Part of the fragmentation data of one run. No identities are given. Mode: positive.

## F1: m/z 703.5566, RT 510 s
186.0612 7
219.1118 7
225.0418 5
239.2356 7
283.1342 5
305.1558 6
325.2712 7
359.3042 15
377.3174 26
378.2975 19
391.2869 15
395.3238 10
395.3466 10
413.3454 6
417.3188 5
535.4726 10
545.4354 5
549.4925 14
550.4888 7
557.4574 5
561.4859 100
562.4906 32
563.4990 9
589.4792 13
603.5231 7
687.5626 5
701.4810 9
703.5609 48

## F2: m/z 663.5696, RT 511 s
169.0669 12
177.1399 10
211.2021 15
219.2125 10
237.1240 10
237.2158 21
254.2468 13
295.1891 11
303.2786 12
333.2902 55
339.2151 11
345.2890 12
349.2882 14
350.2708 14
351.3019 86
352.2858 94
356.1299 10
361.1765 12
368.3021 19
369.3113 100
377.3199 13
383.3178 11
387.3163 12
395.3293 18
523.4676 44
524.4742 14
529.2288 13
649.2628 13

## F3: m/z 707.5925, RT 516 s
204.0908 6
224.2043 5
261.2250 8
280.2625 8
309.2113 6
359.3059 19
360.3141 13
377.3188 100
378.3004 74
379.3153 8
395.3250 77
396.3268 32
413.3363 7
416.1344 6
484.3964 6
535.4678 8
549.4918 10
550.5062 5
552.2653 6
563.4941 6
565.4764 7
589.3940 6
589.4767 7
644.4282 6
690.5386 9
704.5636 33
705.5597 8
707.5858 55

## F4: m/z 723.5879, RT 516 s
184.0745 69
231.2064 16
233.2267 16
239.2375 27
251.2323 15
313.2131 14
313.2775 18
367.2661 14
369.3192 15
370.3095 16
375.3017 37
394.2891 19
411.3320 14
412.3176 18
430.3611 15
487.3322 15
549.4876 100
550.4889 45
551.4994 68
552.5091 64
579.4968 87
580.5007 28
581.4877 18
601.1755 15
653.4462 15
693.5048 14
720.4471 27
723.5808 34

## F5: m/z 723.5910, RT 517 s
184.0731 49
237.2195 21
261.2190 19
282.2869 11
285.2512 10
313.2739 19
322.1476 13
327.2891 12
333.2878 12
355.2871 11
375.3031 11
411.3183 13
412.3169 25
453.2315 12
549.4911 100
550.4895 42
551.4996 93
552.5066 41
562.4727 13
579.4946 59
580.4979 14
582.4991 12
693.4860 14
720.4844 13
720.5501 10
720.7728 13
721.4608 13
723.5835 29

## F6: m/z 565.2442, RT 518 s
211.1792 10
333.2228 13
368.1605 11
375.2922 9
398.1788 7
407.1382 13
417.1964 9
421.2373 8
433.1957 7
461.2028 7
488.2176 7
492.2196 10
494.3636 8
495.3189 10
503.2396 25
504.2538 17
505.3020 10
507.2867 7
521.2545 30
522.2553 8
535.2858 46
537.2818 13
545.2697 8
549.3367 11
562.5288 12
563.2652 100
563.3974 15
565.2396 100

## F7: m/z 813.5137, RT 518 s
184.0734 21
201.0370 3
240.1857 2
254.1402 2
254.9420 2
255.1738 3
269.1152 2
298.2752 2
299.2746 3
317.2093 3
443.2433 3
467.2769 3
483.3343 2
519.2988 3
520.1707 4
520.2998 3
522.2916 3
522.3200 2
535.2787 3
537.4327 2
629.4656 2
645.3698 3
702.4739 3
703.2815 3
729.5956 4
750.5640 2
777.5698 3
813.5106 100

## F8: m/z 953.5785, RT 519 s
185.0763 8
286.2030 5
314.2698 10
386.3086 6
453.2917 5
528.2296 6
556.8195 6
563.5087 9
575.5016 9
603.5339 5
605.2566 6
619.8555 6
636.4769 6
655.3712 5
658.8776 5
667.5630 12
679.5759 9
689.5164 6
694.5807 6
698.3550 7
715.3941 7
778.4349 6
785.3428 7
949.7694 11
950.7817 10
951.5591 6
951.7004 9
953.5829 100

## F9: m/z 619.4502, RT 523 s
201.0955 40
207.1387 32
251.1743 38
255.0846 32
261.1743 50
276.1343 37
279.1237 35
313.1636 44
347.2369 36
351.3016 34
365.3594 36
370.2156 42
375.3020 29
447.3103 37
477.2910 50
489.3719 36
545.2529 70
557.7115 36
563.4952 35
566.3235 32
573.2540 34
587.3652 37
589.2343 36
605.2728 100
616.6669 47
617.3309 29
617.5414 34
619.4418 64

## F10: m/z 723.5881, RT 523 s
220.2110 7
237.2039 10
237.2332 7
238.2199 12
239.2381 10
257.2243 14
259.2383 7
264.1609 8
273.1907 7
274.2503 8
311.2599 10
314.2336 7
376.2900 7
393.3049 10
414.2777 9
535.4758 12
537.4843 8
549.4882 100
550.4903 45
551.4968 46
552.5005 32
553.5178 10
579.4979 39
580.5015 20
581.4948 9
720.4443 14
721.4205 9
721.4625 9

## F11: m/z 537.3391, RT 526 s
175.0384 17
190.1179 16
208.0594 18
208.1336 19
211.1518 24
236.1213 13
237.1290 13
251.1446 14
254.1382 31
272.0774 18
274.1655 17
278.1403 17
282.2790 28
283.2686 15
285.1264 18
293.1639 15
296.1483 17
344.9716 18
395.2676 21
425.2100 54
426.2395 16
453.8636 16
476.3120 19
507.2758 19
508.3034 16
534.5958 15
535.4700 16
537.3410 100

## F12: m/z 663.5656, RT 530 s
213.1180 19
219.1705 22
235.2100 39
300.1192 20
331.2738 30
349.2838 74
350.2743 25
351.3101 73
352.2852 57
365.3179 31
367.2946 44
369.3145 47
378.3021 22
385.3122 54
395.3300 20
399.3785 20
459.2116 37
473.2278 37
495.2892 23
512.2636 22
515.2385 41
523.4724 42
524.4684 19
575.2625 100
576.2571 26
601.2838 26
603.2823 19
663.5593 41

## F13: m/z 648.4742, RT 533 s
237.2221 11
254.2507 1
265.2545 3
306.2789 2
309.2850 2
333.2884 11
334.3108 2
335.3112 2
351.3005 100
352.2884 26
353.2855 3
369.3115 89
370.3123 10
377.3129 2
378.3033 1
387.3224 15
388.3211 1
395.3283 2
397.3407 18
423.3203 2
425.3032 2
549.4819 1
568.4218 3
590.3995 2
633.5560 14
634.5565 5
645.4564 2
646.4326 3

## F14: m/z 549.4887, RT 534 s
167.0719 16
185.0809 100
185.1084 18
186.0864 34
194.1202 17
205.0242 18
207.1508 16
214.9927 18
223.0962 17
225.1255 15
234.1389 13
281.1408 20
295.1677 17
307.2065 13
321.0048 15
327.1011 22
341.1757 16
350.1292 15
382.2737 18
385.2916 15
396.2805 13
416.9850 16
437.3345 13
439.2172 27
439.2400 22
491.3517 14
524.4250 16
534.4575 17

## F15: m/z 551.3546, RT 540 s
185.0821 31
216.1005 5
224.0963 5
225.0449 5
227.0862 6
248.9889 5
282.2828 4
293.1739 4
318.1968 5
334.1673 5
339.2882 5
357.2944 4
379.2105 20
437.2131 6
438.2497 4
439.2235 41
440.2399 7
448.2209 5
487.4692 6
491.3346 30
491.4189 6
492.3472 7
530.3928 6
532.5132 6
545.8494 6
549.3571 7
549.5005 5
551.3503 100

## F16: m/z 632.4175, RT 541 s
207.2062 7
211.1001 33
212.1012 7
242.1121 7
266.1390 11
293.1711 14
305.1438 8
308.1515 24
309.1504 16
310.1583 6
327.2997 7
329.1927 6
333.2070 6
417.2879 6
460.2642 22
516.3167 7
519.2697 6
520.2877 18
570.3795 11
572.3918 40
573.3942 22
574.3950 10
629.2697 66
629.4030 14
630.2794 54
630.4059 17
630.5632 9
632.4092 100

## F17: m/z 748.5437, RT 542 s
182.1638 8
184.0788 8
195.0012 6
216.0639 10
241.1261 6
266.2514 9
272.1407 6
293.2513 6
313.2745 13
339.2900 7
353.3005 7
355.2845 43
356.2899 11
395.3142 24
396.3163 12
551.5025 6
573.4857 12
575.5025 90
576.5026 24
577.5014 9
593.5098 8
594.5209 17
603.5557 8
605.5168 100
606.5131 33
607.5267 13
611.4943 9
746.6598 20

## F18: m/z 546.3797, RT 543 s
165.1081 6
178.0414 4
183.0621 6
184.0618 5
209.0824 5
210.0884 4
213.1083 4
227.0842 4
234.1472 4
237.1520 4
237.2194 7
251.8719 6
254.1276 6
255.0949 4
266.1339 8
311.2183 4
352.0763 4
363.1384 6
377.1983 7
432.2482 5
432.3075 4
433.2406 7
434.2523 32
434.3126 5
437.2075 9
518.3338 4
544.3647 9
546.3753 100

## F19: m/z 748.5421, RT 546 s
184.0726 10
237.2217 9
265.2537 12
279.2755 10
311.1154 7
311.2545 15
322.3120 8
327.2490 8
353.3060 10
355.2834 23
356.2876 8
382.2948 9
395.3155 58
396.3202 27
449.1380 9
561.4755 9
575.5024 100
576.5148 43
589.5131 12
593.5137 15
594.5191 10
605.5127 82
606.5209 43
607.5333 19
611.5106 7
745.6506 8
746.4863 8
746.6639 16

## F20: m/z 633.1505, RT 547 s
209.0762 17
223.0655 39
248.1370 27
266.1355 44
266.9942 19
281.0501 21
281.1888 18
286.0139 27
287.0124 18
293.1692 63
301.0584 36
302.0606 18
303.0159 27
308.1479 18
335.2253 17
341.0177 16
343.0217 24
344.9929 15
355.0646 37
356.0687 28
357.0613 56
358.0680 36
361.0187 22
373.0999 18
379.2179 17
630.2687 32
631.2863 19
633.1518 100

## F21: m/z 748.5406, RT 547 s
184.0679 12
251.2459 14
265.2491 29
270.9575 11
311.2625 10
313.2743 12
339.2912 19
340.2892 13
351.3133 13
353.3061 11
354.3190 12
355.2828 12
367.2803 10
395.3163 85
396.3283 20
403.1988 11
561.4841 21
575.5004 100
576.5045 42
589.5110 23
593.5178 21
605.5112 69
606.5225 44
607.5219 39
611.4936 13
629.5129 10
745.4966 10
746.6606 21

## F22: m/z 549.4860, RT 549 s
175.0743 10
181.1006 13
183.0632 17
196.1341 19
200.0985 9
222.1163 16
263.1744 9
264.0901 10
279.1581 11
293.1708 100
294.1686 19
311.2154 12
377.1967 10
379.1846 11
392.2825 9
431.4291 13
435.2773 16
437.2155 10
438.2215 12
469.3725 10
475.8834 8
489.3194 26
490.3215 17
504.2043 13
546.3697 18
546.4045 14
546.7678 11
547.3800 23

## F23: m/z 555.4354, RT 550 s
181.1242 20
183.1279 4
193.1162 4
197.0788 4
206.1173 9
208.1355 22
209.1422 8
223.0641 3
234.1335 5
236.1299 100
237.1323 36
250.1454 4
252.1285 3
254.1371 11
255.1376 4
256.1585 4
300.0509 3
314.2215 3
319.2301 3
403.4049 3
410.2624 3
416.2326 3
433.2341 3
446.2514 12
448.2740 3
473.4062 3
552.5667 4
553.4940 5

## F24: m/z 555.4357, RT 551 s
179.0981 3
181.1227 28
190.1260 4
195.0673 5
207.0471 3
208.1330 30
218.1105 3
227.1251 3
234.1163 6
236.1287 100
237.1315 12
252.1226 14
254.1378 14
267.0856 2
268.9756 3
270.1267 4
271.2656 3
279.1668 3
280.2614 3
285.0067 4
299.0567 3
302.0649 3
386.2348 4
386.3001 4
446.2562 3
500.3855 2
552.9109 4
553.3869 4

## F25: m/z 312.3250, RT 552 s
200.2048 12
219.1450 9
228.2312 23
236.1341 6
271.1673 8
312.3293 100

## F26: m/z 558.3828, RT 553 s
189.0966 10
190.1234 20
191.1267 16
193.0824 9
197.0795 100
208.1350 30
211.0988 9
218.1150 19
236.1308 52
237.1311 12
254.1393 83
255.1357 9
257.1052 12
269.2108 10
276.1186 18
295.0205 9
334.1236 16
335.1290 9
386.2303 11
388.2452 37
389.2518 14
402.2649 11
446.2519 72
447.2576 15
448.2668 47
500.3718 71
501.3694 19
558.3753 51

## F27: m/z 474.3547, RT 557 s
177.1564 6
183.0612 4
189.1622 4
195.1250 4
197.0835 3
211.1160 6
232.0967 4
233.1532 2
247.1346 4
250.1028 4
262.1815 2
265.1613 3
266.1878 3
289.2647 4
293.1729 3
332.2910 3
362.2288 37
363.2407 9
377.2471 2
380.3559 2
416.3529 3
427.3590 4
429.2831 3
445.2674 2
471.3498 2
471.4412 3
472.2585 3
474.3525 100

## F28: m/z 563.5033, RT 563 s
195.1861 9
205.1879 11
232.1875 12
241.9519 9
253.1406 10
256.1377 12
257.2854 10
278.1335 15
281.2984 50
282.2773 100
299.3058 22
303.0308 10
305.1892 10
306.1991 11
309.3208 15
310.3101 99
327.3350 21
337.1295 9
373.2506 11
376.3271 14
377.2760 9
408.1297 10
449.2399 11
513.5395 9
560.3959 28
560.5085 12
561.3878 24
561.5031 15

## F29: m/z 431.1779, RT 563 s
192.1310 3
205.1267 4
210.9217 2
229.1206 3
232.9957 2
245.1914 2
246.9442 3
247.2638 1
255.0587 1
301.1431 3
325.2825 3
330.1302 2
342.1620 4
376.1233 2
396.0733 3
416.3602 2
417.1529 2
428.4237 2
429.2381 2
431.1803 100

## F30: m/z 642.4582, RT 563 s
175.1142 6
179.1042 7
203.1069 7
216.1373 7
223.1790 8
227.1132 13
235.1341 38
236.1399 12
245.2240 11
254.1597 9
263.1271 14
281.1353 33
283.1974 8
286.1274 11
293.9958 8
299.1520 12
317.1985 21
318.1931 14
319.2607 7
391.2769 10
417.2936 9
467.3617 10
477.3182 100
478.3255 16
479.3150 9
534.3105 7
579.2588 7
642.4533 11

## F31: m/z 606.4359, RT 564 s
175.0919 12
177.0768 13
184.0772 13
187.1465 12
190.1420 14
203.1098 12
217.1176 19
235.1385 34
258.1526 71
276.1610 100
277.1551 16
294.1652 23
322.1624 31
336.1799 39
341.3567 24
347.3289 13
352.2791 13
369.3786 23
434.2901 16
435.2787 12
494.3048 21
547.2789 29
549.7458 12
580.3093 16
603.4214 15
603.5546 13
604.5859 22
606.4358 65

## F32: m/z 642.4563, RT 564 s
174.1232 14
201.0284 17
205.1712 21
219.0981 14
230.0020 21
231.0659 14
233.1174 14
235.1339 33
236.1405 16
241.1967 16
244.1452 11
253.1425 12
263.1271 42
278.1376 14
280.1588 28
281.1322 35
282.1410 25
298.1571 13
334.0470 13
344.0855 12
407.3907 14
431.3170 15
477.3150 100
477.6518 13
478.3269 37
526.3918 15
564.2071 13
642.4647 38

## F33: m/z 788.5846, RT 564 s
184.0739 100
213.0741 5
215.1083 4
247.2041 5
248.2494 5
257.2294 6
258.1927 6
353.1531 5
362.1929 6
381.2994 52
382.3066 12
383.3098 6
405.3023 6
407.1566 5
441.1235 5
472.1312 5
473.1591 4
553.4962 5
563.5103 6
589.4564 5
589.5079 8
617.4999 5
670.3975 6
756.5853 4
758.5840 6
784.5822 5
786.5184 14
786.6356 5

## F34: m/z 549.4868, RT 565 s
197.1282 31
198.1124 11
202.1189 14
225.1208 97
226.1255 17
240.0825 12
243.1366 70
244.1263 18
245.1431 17
253.2045 15
280.2661 10
309.2717 13
327.1970 10
337.2456 73
349.2480 9
355.2607 71
356.2596 12
366.2998 16
394.3074 11
439.3124 16
439.3427 10
440.3082 12
467.3789 100
468.3839 14
469.3806 12
546.4999 12
547.3511 10
549.4878 30

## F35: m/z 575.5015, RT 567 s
172.0827 13
193.0442 13
195.0661 51
197.0806 57
201.0892 14
214.0853 17
223.0957 13
224.0595 21
225.1628 14
240.0600 25
241.0728 31
247.1151 13
248.1119 25
251.0821 18
286.1068 16
331.1729 14
349.1721 21
350.1755 16
359.2291 23
377.2383 23
424.2163 17
443.2863 28
460.3919 15
461.2982 31
462.2839 16
465.2466 38
573.4165 100
573.5028 47

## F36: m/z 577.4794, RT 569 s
195.0656 12
196.0665 4
197.0800 5
227.1242 5
231.1687 6
241.0694 7
242.0719 6
248.2410 4
262.1407 5
265.2644 5
280.2316 4
283.1185 5
350.1443 5
362.2730 5
373.3231 4
391.1848 7
465.2423 7
467.2707 5
493.4266 9
503.2592 5
509.1482 4
521.3210 5
547.5216 4
574.3991 4
574.5320 5
575.4971 10
575.5565 7
577.4777 100

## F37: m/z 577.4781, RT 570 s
200.1257 7
225.1570 7
227.1715 4
231.0933 5
289.1377 4
305.1318 10
308.3026 6
325.0834 8
335.1959 6
347.1756 6
379.2506 5
416.3346 5
417.2442 5
426.2489 10
465.2515 16
465.3639 5
469.1135 5
493.4224 21
494.4308 5
504.2449 5
519.2850 5
521.3091 6
525.3441 5
532.4363 8
547.2717 8
574.5034 7
575.4174 7
577.4835 100

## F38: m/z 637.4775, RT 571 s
205.1334 23
223.1440 68
224.1296 12
224.1532 19
241.1419 12
251.1353 29
269.1490 66
270.1536 15
283.1686 20
311.1624 21
335.2664 24
353.2124 59
363.2644 45
381.2726 100
382.2797 41
395.2846 21
423.2823 92
424.2851 29
441.2994 33
442.2958 16
465.3372 18
466.3376 18
493.4001 24
525.3513 15
553.4168 59
554.4218 27
577.4539 15
637.4857 25

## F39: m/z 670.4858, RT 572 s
182.0782 32
211.0630 24
221.0817 41
228.0869 23
247.1472 20
266.1378 20
312.2156 23
318.1311 27
322.2078 23
333.2875 25
340.2152 26
343.2026 27
351.2998 100
352.2883 35
357.3094 24
358.2181 20
369.3088 36
498.3402 43
499.3435 24
545.4955 23
549.4822 29
559.4561 23
575.4976 95
576.5259 22
610.4556 38
611.4635 34
650.5506 24
668.7067 20

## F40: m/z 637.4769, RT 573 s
223.1427 100
224.1492 17
242.1403 10
252.1224 13
253.1190 22
259.2169 10
269.1509 80
270.1514 35
275.1288 9
297.3139 13
308.2949 10
329.1707 15
335.1965 52
335.2679 26
353.2078 98
363.2661 39
368.3689 20
381.2722 71
382.2715 10
441.2887 26
465.3333 98
466.3347 13
522.3426 11
525.3499 25
577.4521 36
578.4590 12
634.4196 20
635.4373 11

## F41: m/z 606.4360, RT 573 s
192.0702 3
216.1363 3
217.1260 5
230.1549 2
245.1176 2
258.1525 8
262.1468 4
276.1591 43
277.1601 9
294.1632 3
304.1536 30
305.1563 3
322.1631 100
323.1673 21
324.1707 2
364.2403 2
388.2834 8
389.2875 2
416.2876 3
417.2800 3
434.2899 24
435.2861 8
436.2860 3
494.3037 4
546.4161 10
547.4214 4
548.4233 3
606.4301 12

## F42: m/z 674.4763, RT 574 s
184.0861 14
211.0935 14
218.1266 11
221.0840 24
222.0887 12
237.0780 48
237.1055 13
237.2278 25
239.0924 100
257.0950 11
263.2427 10
307.2231 12
337.1598 10
359.3185 14
368.2882 10
377.3070 14
378.3020 44
395.3260 44
397.3533 15
502.3192 10
504.2816 10
565.2904 11
575.5065 58
577.5166 12
578.5262 10
626.5156 10
671.4886 29
672.4487 24

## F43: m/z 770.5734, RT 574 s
184.0753 32
195.0034 100
199.1465 9
237.2218 13
265.2476 9
278.2491 14
290.2473 25
296.1230 9
306.1616 9
339.1363 10
367.3587 8
408.2418 8
519.3474 9
550.1828 12
575.5014 27
576.4981 20
588.5478 9
589.5087 11
590.5093 16
597.4802 12
598.4831 9
599.4893 9
607.5283 10
619.5270 26
629.5354 10
633.5464 28
727.4908 32
728.4802 9

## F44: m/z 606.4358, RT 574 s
189.1290 3
192.0676 4
205.1349 2
217.1258 4
235.1353 3
249.1845 2
258.1490 2
259.1548 3
262.1447 4
263.1294 2
276.1582 31
277.1639 9
280.1545 4
304.1544 25
305.1568 9
322.1647 100
322.2184 2
323.1679 26
324.1622 2
388.2903 10
389.2850 2
416.2813 6
434.2928 24
435.2928 5
546.4230 4
547.2618 2
547.4135 3
606.4372 4

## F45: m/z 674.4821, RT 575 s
173.0865 9
193.0850 49
221.0821 13
223.1061 10
237.0759 33
239.0904 100
255.0851 8
257.1050 24
263.2348 27
279.2363 9
296.2094 8
333.2102 9
336.2256 13
359.3105 10
377.3238 24
378.3002 26
383.2195 12
395.3282 34
397.3369 12
559.4656 11
575.5020 30
576.5035 26
616.3781 9
618.4121 12
619.4065 10
633.5070 9
671.5435 11
672.4449 24

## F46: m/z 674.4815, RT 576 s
192.0271 12
210.0806 12
211.0949 16
221.0812 27
237.2271 11
239.0916 100
240.0924 12
241.0977 13
254.1704 11
255.0852 15
257.0994 21
263.2400 28
335.2217 34
359.3055 14
377.3254 41
378.3014 25
379.3033 15
382.2231 11
393.2917 12
395.3247 29
397.3580 17
477.3306 13
562.3351 14
575.5030 31
576.5026 17
577.5074 12
610.4742 14
672.4678 18

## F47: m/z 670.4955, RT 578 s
175.1141 17
202.1214 28
220.1361 28
239.0900 22
248.1267 19
250.1477 25
266.1351 52
276.1213 18
284.1534 25
294.1321 100
295.1358 39
312.1407 58
313.2713 17
333.2927 19
339.2921 18
344.1719 20
350.1940 22
351.2977 42
352.2790 57
354.2240 17
368.2036 24
369.3071 19
391.2869 31
396.2684 22
424.2706 21
575.5049 48
610.4730 58
667.5606 20

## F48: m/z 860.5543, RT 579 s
296.1513 3
308.1068 4
332.1852 4
360.1797 10
361.1790 4
378.1879 9
379.1895 6
381.1897 4
381.2674 3
430.3529 3
434.2524 9
443.1379 3
448.3487 3
453.2655 5
534.3167 4
536.4754 3
575.4521 3
575.5156 4
589.5200 5
668.4344 4
680.6262 4
783.5284 4
800.5342 13
801.5270 7
802.5325 4
857.7684 4
858.5320 11
860.5515 100

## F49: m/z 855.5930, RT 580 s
227.0454 13
248.1637 17
268.1697 19
285.2068 14
314.1732 26
316.1871 16
330.1776 21
332.1800 46
333.1681 22
333.2080 16
334.1779 12
342.1728 24
343.1737 13
360.1838 19
361.1840 19
364.2585 12
378.1910 100
379.1924 13
396.2027 26
415.2220 13
420.1970 14
434.2542 31
452.2666 20
589.5248 24
791.3999 13
800.5302 15
853.5816 15
855.5993 17

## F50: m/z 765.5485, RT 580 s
195.0087 14
237.2177 12
260.1692 5
265.2567 6
288.1575 7
305.1564 8
306.1687 9
311.2660 8
315.2082 6
316.1550 6
332.1480 12
334.1616 30
335.1664 5
339.2878 5
352.1728 13
355.2837 5
367.2441 6
383.3155 8
384.3246 6
406.2170 8
475.2202 5
563.5023 5
575.5046 100
576.5008 53
577.5194 7
621.5185 10
727.4808 5
763.6137 6

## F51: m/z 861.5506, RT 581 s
267.1252 7
314.1730 3
378.1910 5
397.2889 2
415.1758 100
416.1757 15
471.2371 67
472.2428 22
527.2997 85
528.3043 28
529.3050 4
563.2269 25
564.2219 5
581.2346 8
583.3644 9
619.2868 16
620.2854 6
675.3501 11
676.3507 12
731.4182 11
732.4205 5
733.4102 4
787.4841 3
800.5372 4
801.5472 3
844.5725 3
859.5396 3
861.5515 25

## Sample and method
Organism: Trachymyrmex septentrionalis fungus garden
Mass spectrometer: maXis
Method: C18 reversed phase, ESI, maXis Q-TOF
Material: fungus garden
Extract: dichloromethane/methanol
Project: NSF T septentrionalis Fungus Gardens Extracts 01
